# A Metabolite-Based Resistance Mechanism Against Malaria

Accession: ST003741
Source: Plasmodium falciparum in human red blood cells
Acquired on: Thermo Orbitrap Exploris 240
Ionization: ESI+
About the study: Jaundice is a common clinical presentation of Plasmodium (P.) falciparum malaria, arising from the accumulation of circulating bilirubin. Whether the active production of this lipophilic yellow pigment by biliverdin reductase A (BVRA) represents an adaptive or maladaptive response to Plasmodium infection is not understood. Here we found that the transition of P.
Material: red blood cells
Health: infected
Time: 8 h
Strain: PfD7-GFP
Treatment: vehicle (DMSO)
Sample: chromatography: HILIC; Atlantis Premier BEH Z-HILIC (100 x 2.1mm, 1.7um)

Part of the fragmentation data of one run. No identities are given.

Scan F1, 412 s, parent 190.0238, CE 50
46.0637 82
67.9701 80
119.4459 100

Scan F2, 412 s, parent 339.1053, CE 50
51.9585 100
74.4552 93
96.4014 99
318.8794 87

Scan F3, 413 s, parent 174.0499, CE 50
58.0654 19
75.0062 14
114.0915 60
174.0500 100

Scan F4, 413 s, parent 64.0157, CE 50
40.1567 94
62.4912 100

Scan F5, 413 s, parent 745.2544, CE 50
134.9331 13
191.1040 12
483.1226 17
497.1414 29
498.1494 51
557.1620 89
616.1782 100
624.9916 13
627.9237 14
740.7137 13

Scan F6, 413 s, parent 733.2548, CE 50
225.7454 30
448.6856 33
498.1530 70
557.1631 100
616.1763 86

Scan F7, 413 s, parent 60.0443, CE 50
42.0338 2
43.0178 37
60.0444 100

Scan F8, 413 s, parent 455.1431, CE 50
51.4743 83
70.8143 88
81.8384 92
148.6309 90
185.6976 77
187.1028 87
200.3399 78
355.3444 100
358.7794 94

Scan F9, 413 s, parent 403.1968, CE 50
70.0651 100
110.1489 42
125.0714 36
171.8758 34
241.9627 36
250.8674 33
376.8362 37

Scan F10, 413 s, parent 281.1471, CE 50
68.9153 100
82.9171 90
91.9989 95
140.8952 80

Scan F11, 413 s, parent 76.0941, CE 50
47.7180 3
59.0676 75
60.0673 6
76.0941 100

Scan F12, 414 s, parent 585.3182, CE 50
151.0155 43
205.0992 49
352.6877 53
438.1196 44
585.3252 100

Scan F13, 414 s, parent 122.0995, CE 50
41.9591 12
75.0908 100
76.0943 41
122.0970 51

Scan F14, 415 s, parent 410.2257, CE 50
84.0810 100
173.1551 74
225.7432 61
299.1438 64
343.6685 62

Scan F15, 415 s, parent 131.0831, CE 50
84.0807 23
85.0840 100

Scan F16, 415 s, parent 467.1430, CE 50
64.0278 50
108.0673 43
171.0952 47
336.0494 77
338.0662 100
437.7650 46

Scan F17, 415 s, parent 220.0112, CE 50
53.0390 87
89.3276 83
91.1438 96
91.7483 82
98.1293 89
108.3124 91
112.4509 100
136.3423 91
140.3985 86
197.0463 100

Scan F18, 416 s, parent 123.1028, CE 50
59.0676 13
76.0941 100

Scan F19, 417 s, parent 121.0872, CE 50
74.0785 100
121.0874 26

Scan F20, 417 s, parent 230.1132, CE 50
58.0652 63
60.0807 72
70.0652 98
71.0685 49
142.0863 38
143.0899 100
224.8651 29

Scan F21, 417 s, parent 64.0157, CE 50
43.1978 99
46.7371 99
47.5637 100
49.6321 92

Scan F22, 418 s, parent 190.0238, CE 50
47.6749 92
49.3226 86
76.0398 91
95.0957 100
146.1024 88

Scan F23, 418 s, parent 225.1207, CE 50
59.0676 51
59.5931 54
77.6695 54
126.2624 56
200.6989 70
207.1106 66
225.1235 100

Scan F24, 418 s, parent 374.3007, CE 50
66.5039 94
80.3884 92
104.8819 100
116.5262 97

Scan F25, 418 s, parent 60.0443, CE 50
42.0337 2
43.0178 34
60.0444 100

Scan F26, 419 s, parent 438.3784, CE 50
58.2689 55
80.5553 67
89.0601 100
89.5198 62
134.3214 64
150.0173 58
152.7648 61
163.5768 65
297.5295 57
334.7977 56

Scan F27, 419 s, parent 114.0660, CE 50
44.0494 100
72.0809 18
86.0711 9
97.0837 8
114.0659 99

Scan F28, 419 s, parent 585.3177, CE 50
84.0810 18
92.0000 17
209.9503 18
214.7983 17
241.1136 29
287.1696 15
368.1780 20
510.2051 21
585.3160 100

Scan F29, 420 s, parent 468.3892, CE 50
89.0597 100
94.9884 86
109.1095 92
275.8348 93

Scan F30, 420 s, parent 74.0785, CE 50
46.0651 100
57.0698 5

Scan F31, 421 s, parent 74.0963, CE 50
46.0651 10
74.0964 100

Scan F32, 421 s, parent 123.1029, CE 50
59.0678 9
74.0785 15
76.0941 100
78.0344 7
80.0497 26
83.0632 6

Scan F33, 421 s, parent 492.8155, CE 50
52.8493 82
71.8812 84
103.6679 82
115.5315 81
125.7001 100
327.2906 98
405.7122 97

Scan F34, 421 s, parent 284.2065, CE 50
117.5932 93
127.8845 100

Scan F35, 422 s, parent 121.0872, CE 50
74.0785 100
121.0873 36

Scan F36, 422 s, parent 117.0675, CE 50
70.0651 28
71.0684 100

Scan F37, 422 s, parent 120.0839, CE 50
73.0751 100
74.0785 83
83.9545 7
111.1499 7
120.0840 42

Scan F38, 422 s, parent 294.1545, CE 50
59.0478 87
90.2213 79
107.5694 76
141.3918 86
171.0151 100

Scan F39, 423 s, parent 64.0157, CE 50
40.4987 94
44.1462 100
54.3320 96

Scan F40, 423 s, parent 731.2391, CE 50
497.1437 38
498.1502 53
557.1622 87
616.1769 100

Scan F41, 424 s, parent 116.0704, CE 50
70.0651 100
116.0706 37

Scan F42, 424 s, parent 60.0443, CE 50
42.0337 3
43.0178 35
60.0444 100

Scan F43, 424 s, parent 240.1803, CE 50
58.0652 100
78.8671 56

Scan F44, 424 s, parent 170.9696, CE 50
46.0652 100
55.0543 36
68.0862 31
72.0445 80
89.0710 64
100.0683 33

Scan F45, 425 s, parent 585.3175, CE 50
75.0189 23
84.0807 25
204.0818 26
368.1780 37
585.3192 100

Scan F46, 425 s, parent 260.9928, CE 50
55.9116 42
70.0650 100
143.0033 78

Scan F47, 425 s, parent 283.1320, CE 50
70.0654 38
93.0360 35
116.0706 52
168.0690 100

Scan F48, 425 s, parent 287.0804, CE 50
70.0651 43
81.0707 33
97.0049 62
177.0679 100
177.9493 32

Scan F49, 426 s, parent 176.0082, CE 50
42.7384 73
57.0337 84
58.6857 92
82.5577 77
91.6776 94
94.7624 95
125.1593 100

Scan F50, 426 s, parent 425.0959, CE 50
51.6259 100
59.2703 97

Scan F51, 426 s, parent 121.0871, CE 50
74.0785 100
121.0873 36

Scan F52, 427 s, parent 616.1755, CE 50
468.1035 4
482.1169 7
483.1240 16
496.1328 6
497.1423 48
498.1502 75
557.1626 76
616.1754 100

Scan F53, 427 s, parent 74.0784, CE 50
46.0651 76
56.0495 4
74.0785 100

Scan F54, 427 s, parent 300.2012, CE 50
76.8081 100
84.6185 98
92.8199 92
109.6346 99
115.2146 90
168.1867 97
241.0042 90

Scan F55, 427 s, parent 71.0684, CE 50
55.0924 5
71.0684 100

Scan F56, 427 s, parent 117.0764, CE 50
70.0651 28
71.0684 100
117.0741 36

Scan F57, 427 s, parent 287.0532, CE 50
97.0047 50
151.0942 47
177.0686 100
180.0807 57
185.1861 39

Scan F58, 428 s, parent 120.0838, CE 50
58.0652 5
73.0751 96
74.0785 100
120.0838 41

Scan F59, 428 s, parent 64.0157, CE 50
41.2098 94
43.7971 92
44.4757 100
46.7232 93
49.5983 91
52.2965 94
56.6305 91
56.9512 90
58.7065 96
60.3459 95

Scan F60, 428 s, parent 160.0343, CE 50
52.9797 16
72.0805 20
88.0760 41
117.9444 16
160.0334 100

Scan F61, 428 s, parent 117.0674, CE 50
70.0651 28
71.0684 100

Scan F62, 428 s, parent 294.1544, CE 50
50.8541 88
51.0912 93
76.5236 92
142.7415 95
174.6456 100
270.5175 83

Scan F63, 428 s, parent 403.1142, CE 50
70.9647 82
87.8655 85
242.9028 90
371.7195 100
379.1582 99

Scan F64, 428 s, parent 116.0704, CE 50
70.0651 100
116.0705 36

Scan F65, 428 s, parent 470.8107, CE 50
88.0788 83
118.9503 79
207.1245 75
318.7930 100
319.3308 89

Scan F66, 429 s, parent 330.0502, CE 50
67.9110 87
97.8657 92
139.1237 79
194.0501 100

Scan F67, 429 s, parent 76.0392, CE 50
76.0396 87
76.0757 100

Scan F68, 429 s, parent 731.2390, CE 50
91.0842 12
123.8703 11
364.3905 13
378.3282 11
437.1873 11
483.1241 20
497.1402 26
498.1515 48
557.1631 59
616.1737 100

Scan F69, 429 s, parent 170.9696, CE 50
46.0652 100
72.0443 93
83.0855 45
89.0711 84

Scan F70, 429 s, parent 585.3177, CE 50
211.1022 27
368.1729 28
467.2143 26
585.3179 100

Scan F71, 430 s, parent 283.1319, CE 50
54.0796 37
68.8277 38
93.2210 49
168.0687 100

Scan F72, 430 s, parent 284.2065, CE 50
54.8516 94
72.7602 84
84.8624 85
98.1619 88
119.6852 100

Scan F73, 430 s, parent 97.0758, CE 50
44.3619 9
53.5231 11
67.4593 10
72.6619 9
97.0759 100

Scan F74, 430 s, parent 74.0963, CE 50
46.0651 10
74.0964 100

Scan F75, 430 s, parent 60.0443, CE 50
42.0337 3
43.0178 36
60.0443 100

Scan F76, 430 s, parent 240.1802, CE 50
71.9286 100
115.3632 95

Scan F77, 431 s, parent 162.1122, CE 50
70.4723 100

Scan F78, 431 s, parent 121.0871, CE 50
74.0785 100
121.0873 35

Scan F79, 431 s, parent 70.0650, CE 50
48.9649 1
70.0651 100

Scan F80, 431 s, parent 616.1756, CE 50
247.2115 5
275.0660 5
482.1190 8
483.1270 13
497.1430 56
498.1497 87
501.5827 5
557.1618 72
616.1750 100

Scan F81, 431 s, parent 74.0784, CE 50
46.0651 100

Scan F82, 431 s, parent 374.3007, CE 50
71.9999 94
117.0590 100
220.1134 78
256.8578 81

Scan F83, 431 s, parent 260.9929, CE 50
71.1062 100
174.1114 87
190.8344 94

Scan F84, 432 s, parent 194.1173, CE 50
58.0651 34
107.0494 23
135.0439 100
191.8753 6
194.1176 59

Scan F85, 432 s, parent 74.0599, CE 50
46.0651 100
74.0600 6

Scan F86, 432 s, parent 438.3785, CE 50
89.0594 100
195.8004 58
307.7437 66
338.8390 60

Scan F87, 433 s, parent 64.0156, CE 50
44.1333 100
50.7347 85

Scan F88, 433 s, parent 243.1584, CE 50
58.0651 22
77.4656 12
79.4459 11
85.4338 10
190.2327 11
243.1602 100

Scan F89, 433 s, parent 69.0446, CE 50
41.7097 11
48.6400 14
69.0448 100

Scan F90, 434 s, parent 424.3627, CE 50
62.9930 100
125.2771 96
300.6387 89

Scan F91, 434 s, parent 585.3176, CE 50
156.0233 49
177.1222 52
221.0217 52
431.5155 54
464.4695 65
585.3229 100

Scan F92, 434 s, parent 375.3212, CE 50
83.0686 73
83.5803 70
89.5043 64
94.8583 100
110.1332 88

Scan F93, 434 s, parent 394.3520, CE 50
69.2837 97
73.5814 86
92.6153 91
145.5188 84
210.7133 100
244.4449 91

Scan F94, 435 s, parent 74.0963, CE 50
46.0651 11
74.0964 100

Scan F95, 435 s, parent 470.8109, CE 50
66.0930 85
66.8435 89
70.3035 95
74.6310 90
83.1826 85
96.9047 100
152.1352 97

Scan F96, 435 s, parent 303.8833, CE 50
58.0650 35
91.0541 100
212.2361 18

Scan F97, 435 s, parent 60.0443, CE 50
42.0337 3
43.0178 38
60.0443 100

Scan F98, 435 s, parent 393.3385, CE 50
190.0286 31
212.0176 28
251.1652 35
322.2540 100
353.3282 32

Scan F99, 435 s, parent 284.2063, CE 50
53.7148 85
68.3709 96
95.3655 100
138.7468 99
163.7871 90
172.3056 95
186.3842 100
221.8290 96

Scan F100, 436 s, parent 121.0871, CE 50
74.0785 100
121.0876 32
